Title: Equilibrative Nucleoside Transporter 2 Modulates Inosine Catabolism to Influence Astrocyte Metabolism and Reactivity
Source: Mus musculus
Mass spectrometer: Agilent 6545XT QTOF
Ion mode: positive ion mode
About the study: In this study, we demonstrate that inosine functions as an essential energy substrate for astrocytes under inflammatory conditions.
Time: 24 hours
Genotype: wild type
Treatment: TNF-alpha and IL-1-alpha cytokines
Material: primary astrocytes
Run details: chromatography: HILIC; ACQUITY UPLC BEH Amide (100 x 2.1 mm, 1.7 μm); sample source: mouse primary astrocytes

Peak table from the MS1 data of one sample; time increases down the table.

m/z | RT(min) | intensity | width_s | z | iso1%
1071.333 | 8.15 | 3.0e2 | 7 | - | -
857.671 | 8.16 | 4.5e2 | 18 | - | -
779.246 | 8.16 | 4.0e2 | 8 | - | -
952.185 | 8.16 | 3.7e2 | 5 | - | -
212.128 | 8.16 | 2.7e2 | 5 | - | -
857.370 | 8.17 | 6.3e2 | 16 | - | -
111.081 | 8.17 | 5.0e2 | 6 | - | -
112.076 | 8.17 | 3.6e2 | 26 | - | -
909.831 | 8.17 | 3.0e2 | 2 | - | -
714.810 | 8.17 | 6.7e2 | 9 | - | -
79.054 | 8.17 | 4.4e2 | 76 | - | -
1071.459 | 8.18 | 3.8e2 | 11 | - | -
857.770 | 8.18 | 3.7e2 | 2 | - | -
130.142 | 8.18 | 3.3e2 | 15 | - | -
952.856 | 8.19 | 8.2e2 | 23 | - | -
779.884 | 8.19 | 7.4e2 | 18 | - | -
909.940 | 8.19 | 5.0e2 | 7 | - | -
123.116 | 8.19 | 3.9e2 | 10 | - | -
781.608 | 8.20 | 3.8e2 | 8 | - | -
121.064 | 8.20 | 2.6e2 | 2 | - | -
910.053 | 8.21 | 4.5e2 | 3 | - | -
714.975 | 8.21 | 3.8e2 | 5 | - | -
137.097 | 8.21 | 3.7e2 | 4 | - | -
55.054 | 8.22 | 3.8e2 | 23 | - | -
267.119 | 8.24 | 2.6e2 | 3 | - | -
156.139 | 8.26 | 4.1e2 | 9 | - | -
121.040 | 8.26 | 4.0e2 | 7 | - | -
183.102 | 8.26 | 3.0e2 | 5 | - | -
147.169 | 8.26 | 2.5e2 | 5 | - | -
391.284 | 8.27 | 3.1e2 | 11 | - | -
129.102 | 8.27 | 3.6e2 | 25 | - | -
425.362 | 8.28 | 4.1e2 | 35 | - | -
108.080 | 8.28 | 3.2e2 | 2 | - | -
175.119 | 8.28 | 3.0e2 | 3 | - | -
111.080 | 8.30 | 7.0e2 | 3 | - | -
95.060 | 8.32 | 3.3e2 | 3 | - | -
447.343 | 8.32 | 3.3e2 | 11 | - | -
84.045 | 8.33 | 3.9e2 | 79 | - | -
826.937 | 8.35 | 6.2e2 | 12 | - | -
100.076 | 8.35 | 5.1e2 | 42 | - | -
901.929 | 8.35 | 4.7e2 | 14 | - | -
902.019 | 8.36 | 5.7e2 | 13 | - | -
901.837 | 8.36 | 5.3e2 | 15 | - | -
992.019 | 8.36 | 5.2e2 | 15 | - | -
115.076 | 8.36 | 4.1e2 | 20 | - | -
123.117 | 8.36 | 3.3e2 | 3 | - | -
108.044 | 8.36 | 3.2e2 | 7 | - | -
992.222 | 8.37 | 5.2e2 | 15 | - | -
991.920 | 8.37 | 5.1e2 | 16 | - | -
156.139 | 8.37 | 4.8e2 | 8 | - | -
992.320 | 8.37 | 4.3e2 | 13 | - | -
992.119 | 8.38 | 6.6e2 | 16 | - | -
125.095 | 8.38 | 3.3e2 | 5 | - | -
827.018 | 8.39 | 5.2e2 | 6 | - | -
826.768 | 8.39 | 4.7e2 | 8 | - | -
165.054 | 8.39 | 3.3e2 | 8 | - | -
202.105 | 8.39 | 3.1e2 | 14 | - | -
827.102 | 8.39 | 3.0e2 | 8 | - | -
153.091 | 8.41 | 4.9e2 | 248 | - | -
902.201 | 8.41 | 3.9e2 | 8 | - | -
183.102 | 8.42 | 3.6e2 | 14 | - | -
212.129 | 8.42 | 3.0e2 | 3 | - | -
94.064 | 8.43 | 3.8e2 | 4 | - | -
119.087 | 8.43 | 3.3e2 | 4 | - | -
123.055 | 8.43 | 3.1e2 | 4 | - | -
902.108 | 8.44 | 4.5e2 | 4 | - | -
100.075 | 8.44 | 3.3e2 | 6 | - | -
121.040 | 8.44 | 3.2e2 | 13 | - | -
111.080 | 8.45 | 5.3e2 | 8 | - | -
195.138 | 8.47 | 2.7e2 | 3 | - | -
826.853 | 8.47 | 5.3e2 | 14 | - | -
763.559 | 8.47 | 4.2e2 | 5 | - | -
95.060 | 8.47 | 3.2e2 | 5 | - | -
137.097 | 8.48 | 3.4e2 | 13 | - | -
112.077 | 8.51 | 4.1e2 | 12 | - | -
157.169 | 8.51 | 2.6e2 | 5 | - | -
125.071 | 8.52 | 3.8e2 | 40 | - | -
123.117 | 8.52 | 3.5e2 | 5 | - | -
170.118 | 8.53 | 2.9e2 | 6 | - | -
109.064 | 8.55 | 4.3e2 | 18 | - | -
108.080 | 8.55 | 2.9e2 | 12 | - | -
447.344 | 8.56 | 2.9e2 | 8 | - | -
124.076 | 8.57 | 4.5e2 | 43 | - | -
413.265 | 8.57 | 3.6e2 | 36 | - | -
107.086 | 8.57 | 3.5e2 | 12 | - | -
85.065 | 8.57 | 2.7e2 | 3 | - | -
113.108 | 8.58 | 3.9e2 | 12 | - | -
165.054 | 8.61 | 2.9e2 | 4 | - | -
175.119 | 8.61 | 2.8e2 | 4 | - | -
195.122 | 8.61 | 3.4e2 | 12 | - | -
121.064 | 8.61 | 3.0e2 | 13 | - | -
251.982 | 8.62 | 3.5e2 | 9 | - | -
114.092 | 8.62 | 3.1e2 | 4 | - | -
152.070 | 8.63 | 3.5e2 | 13 | - | -
121.040 | 8.63 | 2.9e2 | 4 | - | -
79.054 | 8.65 | 5.0e2 | 21 | - | -
143.154 | 8.66 | 3.9e2 | 27 | - | -
142.142 | 8.66 | 2.8e2 | 4 | - | -
707.261 | 8.66 | 4.3e2 | 15 | - | -
263.145 | 8.69 | 6.1e2 | 16 | - | -
101.060 | 8.69 | 4.6e2 | 106 | - | -
83.050 | 8.69 | 3.0e2 | 3 | - | -
129.102 | 8.70 | 3.5e2 | 17 | - | -
108.080 | 8.70 | 3.3e2 | 6 | - | -
125.060 | 8.70 | 2.5e2 | 4 | - | -
992.122 | 8.71 | 2.9e2 | 5 | - | -
128.126 | 8.71 | 2.6e2 | 10 | - | -
130.142 | 8.72 | 4.2e2 | 17 | - | -
107.086 | 8.74 | 3.8e2 | 12 | - | -
98.060 | 8.75 | 3.0e2 | 9 | - | -
174.160 | 8.76 | 7.7e2 | 13 | - | -
156.139 | 8.76 | 4.3e2 | 24 | - | -
124.076 | 8.76 | 4.7e2 | 13 | - | -
400.648 | 8.76 | 3.8e2 | 8 | - | -
70.066 | 8.77 | 4.0e2 | 23 | - | -
85.065 | 8.77 | 3.2e2 | 4 | - | -
337.141 | 8.77 | 2.9e2 | 6 | - | -
425.362 | 8.78 | 3.6e2 | 15 | - | -
267.120 | 8.78 | 2.8e2 | 3 | - | -
116.071 | 8.79 | 4.5e2 | 66 | - | -
511.199 | 8.79 | 2.3e2 | 2 | - | -
108.044 | 8.81 | 3.8e2 | 3 | - | -
112.076 | 8.81 | 4.0e2 | 27 | - | -
121.040 | 8.81 | 3.5e2 | 6 | - | -
113.110 | 8.81 | 2.7e2 | 4 | - | -
111.081 | 8.82 | 4.3e2 | 2 | - | -
195.138 | 8.82 | 3.0e2 | 11 | - | -
275.207 | 8.85 | 4.6e2 | 8 | - | -
251.982 | 8.86 | 3.1e2 | 6 | - | -
123.117 | 8.88 | 3.2e2 | 8 | - | -
138.951 | 8.90 | 4.2e2 | 17 | - | -
136.062 | 8.91 | 3.6e2 | 21 | - | -
170.117 | 8.91 | 3.5e2 | 7 | - | -
195.137 | 8.91 | 3.6e2 | 6 | - | -
165.054 | 8.92 | 3.2e2 | 5 | - | -
107.086 | 8.94 | 3.2e2 | 5 | - | -
447.343 | 8.96 | 3.0e2 | 11 | - | -
430.160 | 8.96 | 2.8e2 | 5 | - | -
115.076 | 8.96 | 4.6e2 | 131 | - | -
137.097 | 8.96 | 4.1e2 | 13 | - | -
130.142 | 8.97 | 2.6e2 | 2 | - | -
111.044 | 8.98 | 3.3e2 | 13 | - | -
202.105 | 8.98 | 3.0e2 | 4 | - | -
152.070 | 8.99 | 4.1e2 | 31 | - | -
125.071 | 9.00 | 3.9e2 | 20 | - | -
111.080 | 9.03 | 6.6e2 | 15 | - | -
425.362 | 9.03 | 3.3e2 | 12 | - | -
95.060 | 9.03 | 3.0e2 | 4 | - | -
183.102 | 9.04 | 3.3e2 | 17 | - | -
70.065 | 9.05 | 4.3e2 | 12 | - | -
619.179 | 9.05 | 2.5e2 | 4 | - | -
129.101 | 9.06 | 3.4e2 | 15 | - | -
121.040 | 9.06 | 2.9e2 | 11 | - | -
124.076 | 9.06 | 4.0e2 | 8 | - | -
94.065 | 9.06 | 3.8e2 | 7 | - | -
182.081 | 9.07 | 3.8e2 | 65 | - | -
430.160 | 9.07 | 2.8e2 | 6 | - | -
251.982 | 9.07 | 2.7e2 | 9 | - | -
165.054 | 9.08 | 3.0e2 | 5 | - | -
252.162 | 9.09 | 5.8e2 | 10 | - | -
136.062 | 9.10 | 4.2e2 | 7 | - | -
108.044 | 9.10 | 3.9e2 | 13 | - | -
143.154 | 9.10 | 3.2e2 | 5 | - | -
130.142 | 9.10 | 2.4e2 | 3 | - | -
55.054 | 9.11 | 4.7e2 | 29 | - | -
436.112 | 9.11 | 2.9e2 | 10 | - | -
391.284 | 9.11 | 2.8e2 | 9 | - | -
123.116 | 9.12 | 3.5e2 | 7 | - | -
195.138 | 9.13 | 2.8e2 | 4 | - | -
170.118 | 9.14 | 2.6e2 | 6 | - | -
320.873 | 9.14 | 2.4e2 | 4 | - | -
98.060 | 9.15 | 3.1e2 | 7 | - | -
125.071 | 9.16 | 3.0e2 | 7 | - | -
330.232 | 9.16 | 4.5e2 | 49 | - | -
251.982 | 9.16 | 3.1e2 | 4 | - | -
212.095 | 9.18 | 5.6e2 | 203 | - | -
413.265 | 9.21 | 3.4e2 | 26 | - | -
202.105 | 9.21 | 3.0e2 | 2 | - | -
225.131 | 9.21 | 7.0e2 | 241 | - | -
124.076 | 9.21 | 4.4e2 | 4 | - | -
94.065 | 9.21 | 3.0e2 | 3 | - | -
98.975 | 9.22 | 3.7e2 | 14 | - | -
153.138 | 9.25 | 3.5e2 | 19 | - | -
160.901 | 9.25 | 3.0e2 | 4 | - | -
205.035 | 9.26 | 6.4e2 | 179 | - | -
155.070 | 9.27 | 5.2e2 | 184 | - | -
544.879 | 9.28 | 4.6e2 | 5 | - | -
107.086 | 9.28 | 4.0e2 | 18 | - | -
195.138 | 9.28 | 3.6e2 | 6 | - | -
545.078 | 9.29 | 5.2e2 | 2 | - | -
544.679 | 9.30 | 4.2e2 | 4 | - | -
123.055 | 9.30 | 3.3e2 | 5 | - | -
195.122 | 9.30 | 3.1e2 | 14 | - | -
143.154 | 9.30 | 3.0e2 | 12 | - | -
202.105 | 9.31 | 3.2e2 | 3 | - | -
288.087 | 9.31 | 2.7e2 | 9 | - | -
170.118 | 9.31 | 3.3e2 | 4 | - | -
98.975 | 9.31 | 3.0e2 | 13 | - | -
130.086 | 9.31 | 2.8e2 | 4 | - | -
70.066 | 9.32 | 4.1e2 | 6 | - | -
